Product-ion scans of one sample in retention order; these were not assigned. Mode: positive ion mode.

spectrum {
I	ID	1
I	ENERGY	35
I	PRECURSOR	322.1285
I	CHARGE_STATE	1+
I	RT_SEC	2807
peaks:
• 250.0774 <100>
• 286.1920 <13>
• 304.1082 <13>
}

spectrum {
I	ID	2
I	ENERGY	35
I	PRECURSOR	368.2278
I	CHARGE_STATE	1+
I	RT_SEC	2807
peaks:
• 153.1070 <6>
• 160.9851 <3>
• 188.9627 <42>
• 200.9035 <6>
• 207.1924 <11>
• 244.2238 <6>
• 287.1515 <4>
• 290.3273 <3>
• 306.1766 <4>
• 307.9974 <3>
• 309.2783 <5>
• 324.3174 <2>
• 332.1797 <10>
• 332.8140 <7>
• 341.2385 <5>
• 350.2268 <33>
• 350.9325 <100>
}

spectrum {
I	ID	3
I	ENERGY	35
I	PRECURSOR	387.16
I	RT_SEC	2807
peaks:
• 194.0918 <17>
• 225.1266 <47>
• 268.0292 <3>
• 277.2906 <3>
• 282.7083 <4>
• 297.1865 <100>
• 298.1412 <2>
• 321.0103 <4>
• 324.3598 <5>
• 327.2654 <28>
• 328.3782 <4>
• 333.3800 <2>
• 341.1514 <2>
• 343.1660 <4>
• 357.1794 <3>
• 367.1672 <5>
• 369.2773 <79>
• 370.1932 <5>
• 377.2341 <6>
• 377.9793 <10>
}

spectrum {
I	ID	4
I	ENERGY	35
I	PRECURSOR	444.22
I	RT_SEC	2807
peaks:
• 184.0186 <4>
• 190.0829 <3>
• 206.1192 <4>
• 233.1488 <9>
• 236.1503 <10>
• 262.1005 <7>
• 264.7583 <8>
• 281.1339 <9>
• 282.2287 <5>
• 290.2631 <4>
• 302.1949 <6>
• 318.1223 <8>
• 325.1241 <10>
• 329.0612 <28>
• 334.2503 <3>
• 336.9904 <4>
• 338.0215 <10>
• 339.0166 <8>
• 348.4087 <8>
• 354.1510 <35>
• 355.2168 <5>
• 357.2218 <7>
• 361.3354 <3>
• 373.2992 <5>
• 382.1046 <3>
• 390.8894 <4>
• 397.9737 <18>
• 403.0107 <41>
• 407.2149 <3>
• 409.0420 <100>
• 412.2438 <10>
• 415.5005 <14>
• 423.3042 <4>
• 425.2810 <9>
• 426.2899 <59>
• 427.0025 <82>
}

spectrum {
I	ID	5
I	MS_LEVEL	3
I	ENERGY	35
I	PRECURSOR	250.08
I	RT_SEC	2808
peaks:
• 206.0310 <100>
}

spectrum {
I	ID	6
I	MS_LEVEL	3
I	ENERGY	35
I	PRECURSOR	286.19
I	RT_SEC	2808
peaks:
• 188.1864 <71>
• 214.2253 <4>
• 216.2941 <8>
• 230.2036 <8>
• 232.1787 <8>
• 242.2539 <49>
• 258.1941 <100>
• 268.1066 <51>
}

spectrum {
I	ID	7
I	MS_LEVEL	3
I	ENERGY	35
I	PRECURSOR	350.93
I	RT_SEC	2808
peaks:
• 281.8136 <13>
• 289.1950 <18>
• 322.1811 <38>
• 332.2686 <74>
• 333.2417 <100>
}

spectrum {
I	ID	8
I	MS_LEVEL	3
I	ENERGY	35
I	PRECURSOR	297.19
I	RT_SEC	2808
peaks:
• 225.1258 <100>
• 226.2949 <3>
• 252.3235 <11>
• 279.2501 <12>
}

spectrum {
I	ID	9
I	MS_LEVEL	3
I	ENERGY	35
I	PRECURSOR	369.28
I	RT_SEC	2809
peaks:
• 221.0005 <20>
• 225.3249 <25>
• 295.3304 <28>
• 313.1017 <23>
• 321.3353 <28>
• 339.0807 <12>
• 351.4067 <100>
• 352.3713 <21>
}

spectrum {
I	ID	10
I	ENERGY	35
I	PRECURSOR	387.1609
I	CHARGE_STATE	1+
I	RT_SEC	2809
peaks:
• 185.0272 <3>
• 194.0415 <8>
• 225.1482 <33>
• 259.2347 <2>
• 267.2094 <12>
• 296.0062 <3>
• 297.1299 <100>
• 298.2413 <6>
• 327.1912 <29>
• 333.3567 <3>
• 341.3593 <15>
• 342.9846 <4>
• 351.1704 <16>
• 369.2744 <81>
• 370.1324 <9>
}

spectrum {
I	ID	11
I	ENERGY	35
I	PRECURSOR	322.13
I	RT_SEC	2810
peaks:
• 250.0815 <100>
• 286.0685 <10>
• 304.0298 <7>
}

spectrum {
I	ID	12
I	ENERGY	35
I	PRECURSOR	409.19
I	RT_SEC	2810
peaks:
• 161.1321 <11>
• 203.0229 <8>
• 205.0156 <25>
• 215.9525 <6>
• 247.1943 <51>
• 307.1224 <8>
• 333.1431 <30>
• 349.2310 <22>
• 355.2798 <23>
• 366.3789 <5>
• 378.7556 <14>
• 389.4304 <20>
• 391.2565 <100>
}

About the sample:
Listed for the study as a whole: food metagenome, blank sample
Instrument: LTQ-FT (Thermo Fisher Scientific)
Run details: organism: food metagenome; food: Honey
Title: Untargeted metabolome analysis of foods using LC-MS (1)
